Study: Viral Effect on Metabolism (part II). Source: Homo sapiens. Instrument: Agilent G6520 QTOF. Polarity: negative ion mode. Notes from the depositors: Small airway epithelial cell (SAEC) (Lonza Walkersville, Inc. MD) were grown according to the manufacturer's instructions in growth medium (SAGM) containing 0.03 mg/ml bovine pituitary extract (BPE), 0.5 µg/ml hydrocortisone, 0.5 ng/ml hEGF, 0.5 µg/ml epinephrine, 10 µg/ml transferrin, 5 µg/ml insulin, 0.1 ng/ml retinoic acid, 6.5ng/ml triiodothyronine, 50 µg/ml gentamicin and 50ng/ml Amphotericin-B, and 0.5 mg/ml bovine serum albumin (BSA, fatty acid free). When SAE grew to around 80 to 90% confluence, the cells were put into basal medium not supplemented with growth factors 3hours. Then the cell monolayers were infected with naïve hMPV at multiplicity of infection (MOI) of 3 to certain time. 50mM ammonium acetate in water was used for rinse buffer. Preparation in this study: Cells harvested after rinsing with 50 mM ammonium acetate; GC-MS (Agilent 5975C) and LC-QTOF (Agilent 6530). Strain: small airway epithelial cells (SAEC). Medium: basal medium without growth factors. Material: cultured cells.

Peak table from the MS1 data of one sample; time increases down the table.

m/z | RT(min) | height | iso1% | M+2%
669.446 | 2.39 | 1.4e3 | - | -
1031.980 | 2.39 | 1.3e3 | 57 | -
659.500 | 2.39 | 1.1e3 | - | -
767.006 | 2.39 | 1.1e3 | - | -
735.538 | 2.40 | 2.8e3 | - | -
618.481 | 2.40 | 2.6e3 | - | -
731.544 | 2.40 | 1.7e3 | - | -
772.539 | 2.40 | 1.6e3 | - | -
732.510 | 2.40 | 1.3e3 | - | -
643.457 | 2.40 | 1.2e3 | - | -
840.569 | 2.40 | 1.2e3 | - | -
614.452 | 2.40 | 1.2e3 | - | -
419.250 | 2.40 | 1.0e3 | - | -
556.327 | 2.42 | 2.9e3 | - | -
265.159 | 2.42 | 2.8e3 | - | -
733.545 | 2.42 | 2.5e3 | - | -
388.157 | 2.42 | 1.8e3 | - | -
580.358 | 2.42 | 1.8e3 | - | -
278.173 | 2.42 | 1.6e3 | - | -
303.204 | 2.42 | 1.5e3 | - | -
459.308 | 2.42 | 9.8e2 | - | -
720.497 | 2.45 | 2.5e3 | 60 | -
581.367 | 2.45 | 1.8e3 | - | -
122.968 | 2.45 | 1.7e3 | - | -
407.277 | 2.45 | 1.5e3 | - | -
134.973 | 2.45 | 1.0e3 | - | -
204.913 | 2.47 | 1.2e3 | - | -
447.272 | 2.47 | 1.0e3 | - | -
296.082 | 2.49 | 1.8e3 | - | -
343.118 | 2.49 | 1.8e3 | - | -
188.939 | 2.49 | 1.4e3 | - | -
386.819 | 2.49 | 1.2e3 | - | -
194.939 | 2.50 | 1.6e3 | - | -
388.814 | 2.50 | 1.3e3 | - | -
132.936 | 2.50 | 1.1e3 | - | -
736.504 | 2.50 | 1.0e3 | - | -
670.479 | 2.52 | 2.3e3 | 42 | -
644.465 | 2.52 | 2.2e3 | 49 | -
644.958 | 2.54 | 2.6e3 | 41 | -
263.040 | 2.54 | 1.6e3 | - | -
660.459 | 2.55 | 2.6e3 | 42 | -
409.276 | 2.55 | 1.2e3 | - | -
894.945 | 2.57 | 2.1e3 | - | -
1042.643 | 2.57 | 2.0e3 | 59 | -
269.248 | 2.57 | 1.4e3 | - | -
1014.613 | 2.57 | 1.1e3 | 60 | -
265.024 | 2.57 | 1.1e3 | - | -
844.946 | 2.59 | 3.1e3 | - | -
211.063 | 2.59 | 1.4e3 | - | -
395.259 | 2.60 | 1.4e3 | - | -
138.941 | 2.60 | 1.3e3 | - | -
339.199 | 2.60 | 1.2e3 | - | -
477.321 | 2.60 | 1.0e3 | 48 | -
269.042 | 2.62 | 1.6e3 | - | -
530.965 | 2.62 | 1.4e3 | - | -
347.013 | 2.62 | 1.1e3 | - | -
480.968 | 2.64 | 2.1e3 | - | -
271.027 | 2.64 | 1.2e3 | - | -
494.968 | 2.65 | 2.8e3 | - | -
818.569 | 2.65 | 2.4e3 | - | -
764.541 | 2.65 | 1.4e3 | - | -
344.982 | 2.65 | 1.3e3 | - | -
289.078 | 2.65 | 1.3e3 | - | -
353.048 | 2.67 | 2.4e3 | - | -
430.973 | 2.67 | 2.3e3 | - | -
339.034 | 2.67 | 2.0e3 | - | -
261.057 | 2.67 | 2.0e3 | - | -
125.011 | 2.67 | 1.5e3 | - | -
275.106 | 2.67 | 1.0e3 | - | -
325.023 | 2.69 | 1.5e3 | - | -
174.059 | 2.69 | 1.2e3 | - | -
694.955 | 2.70 | 3.0e3 | - | -
255.027 | 2.70 | 1.5e3 | - | -
269.044 | 2.70 | 1.4e3 | - | -
274.053 | 2.70 | 1.3e3 | - | -
630.963 | 2.70 | 1.2e3 | - | -
194.056 | 2.70 | 1.1e3 | - | -
344.980 | 2.72 | 1.8e3 | - | -
183.011 | 2.72 | 1.2e3 | - | -
285.264 | 2.72 | 1.1e3 | - | -
380.976 | 2.74 | 2.6e3 | - | -
444.972 | 2.74 | 2.4e3 | - | -
564.401 | 2.74 | 1.8e3 | - | -
659.509 | 2.74 | 1.2e3 | - | -
244.984 | 2.74 | 1.2e3 | - | -
216.039 | 2.74 | 1.1e3 | - | -
289.073 | 2.74 | 1.1e3 | - | -
804.594 | 2.74 | 9.8e2 | 50 | -
820.542 | 2.75 | 1.7e3 | - | -
969.000 | 2.75 | 1.1e3 | - | -
339.196 | 2.75 | 1.1e3 | - | -
506.290 | 2.77 | 2.8e3 | 43 | -
530.289 | 2.77 | 1.4e3 | - | -
562.385 | 2.77 | 1.3e3 | - | -
580.963 | 2.77 | 1.2e3 | - | -
330.980 | 2.79 | 3.0e3 | - | -
594.962 | 2.79 | 2.8e3 | - | -
365.106 | 2.79 | 1.0e3 | - | -
248.052 | 2.79 | 9.8e2 | - | -
265.021 | 2.80 | 1.0e3 | - | -
1115.648 | 2.82 | 2.1e3 | 53 | -
761.561 | 2.82 | 1.2e3 | - | -
759.518 | 2.84 | 1.4e3 | 55 | -
257.046 | 2.84 | 1.3e3 | - | -
596.333 | 2.84 | 1.1e3 | - | -
1113.634 | 2.84 | 1.1e3 | 70 | -
293.178 | 2.84 | 1.1e3 | - | -
544.965 | 2.85 | 2.8e3 | - | -
275.106 | 2.85 | 1.4e3 | - | -
409.264 | 2.87 | 1.5e3 | - | -
1087.617 | 2.89 | 1.4e3 | 54 | -
132.997 | 2.89 | 1.1e3 | - | -
530.323 | 2.90 | 2.0e3 | - | -
262.074 | 2.90 | 1.4e3 | - | -
345.089 | 2.90 | 1.0e3 | - | -
806.429 | 2.92 | 1.5e3 | - | -
723.507 | 2.92 | 9.8e2 | - | -
691.454 | 2.94 | 2.3e3 | 39 | -
777.555 | 2.94 | 2.2e3 | - | -
530.318 | 2.94 | 2.1e3 | - | -
763.341 | 2.94 | 2.0e3 | 41 | -
351.222 | 2.94 | 1.9e3 | - | -
693.468 | 2.94 | 1.8e3 | 49 | -
395.245 | 2.94 | 1.6e3 | - | -
335.224 | 2.94 | 1.5e3 | - | -
400.104 | 2.94 | 9.8e2 | - | -
557.335 | 2.95 | 1.8e3 | 50 | -
503.291 | 2.95 | 1.7e3 | - | -
806.439 | 2.95 | 1.3e3 | - | -
514.306 | 2.95 | 1.0e3 | - | -
601.360 | 2.97 | 1.1e3 | - | -
283.028 | 2.99 | 1.9e3 | - | -
822.420 | 2.99 | 1.8e3 | 42 | -
504.306 | 2.99 | 1.6e3 | - | -
679.320 | 2.99 | 1.5e3 | 38 | -
405.103 | 2.99 | 1.4e3 | - | -
804.417 | 2.99 | 1.2e3 | - | -
526.291 | 2.99 | 1.1e3 | - | -
807.424 | 3.00 | 3.0e3 | 53 | -
307.194 | 3.00 | 2.6e3 | 26 | -
723.346 | 3.00 | 1.1e3 | - | -
368.978 | 3.02 | 1.5e3 | - | -
778.399 | 3.04 | 3.0e3 | 46 | 28
820.410 | 3.04 | 2.9e3 | 45 | -
635.301 | 3.04 | 2.1e3 | - | -
287.100 | 3.04 | 1.2e3 | - | -
485.278 | 3.05 | 2.8e3 | - | -
274.053 | 3.05 | 1.2e3 | - | -
635.295 | 3.07 | 3.0e3 | 39 | -
476.278 | 3.09 | 2.9e3 | - | -
394.974 | 3.09 | 2.4e3 | - | -
218.035 | 3.09 | 9.8e2 | - | -
438.294 | 3.10 | 2.4e3 | - | -
651.290 | 3.10 | 2.3e3 | - | -
695.314 | 3.10 | 2.0e3 | - | -
349.203 | 3.10 | 1.8e3 | - | -
794.391 | 3.10 | 1.1e3 | - | -
279.163 | 3.12 | 2.5e3 | - | -
528.158 | 3.12 | 1.7e3 | - | -
474.262 | 3.12 | 1.6e3 | - | -
153.017 | 3.12 | 1.3e3 | - | -
291.099 | 3.12 | 1.3e3 | - | -
395.387 | 3.14 | 1.3e3 | - | -
407.059 | 3.14 | 1.0e3 | - | -
792.377 | 3.15 | 1.7e3 | 36 | -
361.006 | 3.15 | 1.3e3 | - | -
607.375 | 3.15 | 1.0e3 | - | -
412.130 | 3.17 | 1.1e3 | - | -
499.133 | 3.17 | 1.0e3 | - | -
393.372 | 3.19 | 2.1e3 | - | -
165.020 | 3.19 | 1.2e3 | - | -
257.047 | 3.20 | 1.5e3 | - | -
335.188 | 3.20 | 1.3e3 | - | -
211.065 | 3.24 | 2.1e3 | - | -
667.300 | 3.24 | 2.0e3 | 44 | -
183.017 | 3.24 | 1.4e3 | - | -
405.107 | 3.25 | 2.3e3 | - | -
345.092 | 3.25 | 1.0e3 | - | -
262.075 | 3.27 | 1.4e3 | - | -
544.160 | 3.27 | 1.1e3 | - | -
765.149 | 3.27 | 9.9e2 | 52 | -
365.101 | 3.29 | 1.8e3 | - | -
421.048 | 3.29 | 1.2e3 | - | -
447.271 | 3.29 | 1.1e3 | - | -
431.080 | 3.29 | 1.0e3 | - | -
407.054 | 3.29 | 1.0e3 | - | -
344.118 | 3.32 | 1.9e3 | - | -
653.283 | 3.32 | 1.7e3 | 43 | -
339.326 | 3.32 | 1.6e3 | - | -
728.190 | 3.32 | 1.2e3 | - | -
969.001 | 3.32 | 1.2e3 | - | -
363.320 | 3.32 | 9.8e2 | - | -
581.367 | 3.34 | 9.9e2 | - | -
307.156 | 3.35 | 1.6e3 | - | -
765.158 | 3.35 | 1.2e3 | - | -
521.326 | 3.35 | 1.1e3 | - | -
244.986 | 3.37 | 1.4e3 | - | -
291.102 | 3.37 | 1.1e3 | - | -
237.103 | 3.37 | 1.1e3 | - | -
407.059 | 3.37 | 1.0e3 | - | -
